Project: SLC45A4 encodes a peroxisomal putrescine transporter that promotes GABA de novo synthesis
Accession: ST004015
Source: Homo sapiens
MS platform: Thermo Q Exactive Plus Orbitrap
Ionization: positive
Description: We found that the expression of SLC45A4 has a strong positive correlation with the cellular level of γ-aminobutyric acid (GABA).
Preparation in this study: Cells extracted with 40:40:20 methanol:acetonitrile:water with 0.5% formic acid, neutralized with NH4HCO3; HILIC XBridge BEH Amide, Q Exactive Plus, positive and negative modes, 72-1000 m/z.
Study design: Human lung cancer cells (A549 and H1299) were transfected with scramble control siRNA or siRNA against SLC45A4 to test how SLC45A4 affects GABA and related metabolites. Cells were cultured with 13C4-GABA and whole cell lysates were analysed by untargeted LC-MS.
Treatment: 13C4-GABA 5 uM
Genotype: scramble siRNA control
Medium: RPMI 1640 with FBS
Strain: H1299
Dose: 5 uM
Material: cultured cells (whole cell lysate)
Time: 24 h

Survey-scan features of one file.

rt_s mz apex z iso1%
90 178.122 6.3e4 - -
90 112.087 6.2e4 - -
90 102.055 5.1e4 - -
90 156.102 4.5e4 - -
90 217.973 4.3e4 - -
90 602.920 4.2e4 - -
90 155.154 4.1e4 - -
90 373.966 3.8e4 - -
90 215.977 9.9e4 - -
90 100.087 8.4e4 - -
90 84.081 7.8e4 - -
90 283.015 5.9e4 - -
90 210.956 5.8e4 - -
90 562.981 5.4e4 - -
90 359.991 4.7e4 - -
90 282.025 4.6e4 - -
90 188.128 3.8e4 - -
90 166.054 2.8e5 - -
90 219.017 2.2e5 - -
90 126.022 8.9e4 - -
90 440.002 7.7e4 - -
90 301.140 7.3e4 - -
90 183.011 6.2e4 - -
90 280.979 5.5e4 - -
90 223.173 3.5e4 - -
90 536.948 3.5e4 - -
90 383.010 3.5e4 - -
91 176.996 2.4e5 - -
91 186.043 1.8e5 - -
91 185.045 1.5e5 - -
91 281.029 1.1e5 - -
91 167.055 8.2e4 - -
91 332.990 7.7e4 - -
91 261.047 6.1e4 - -
91 139.050 5.5e4 - -
91 195.031 4.1e4 - -
91 586.942 3.3e4 - -
91 263.031 3.2e4 - -
91 247.166 2.7e5 - -
91 177.007 2.0e5 - -
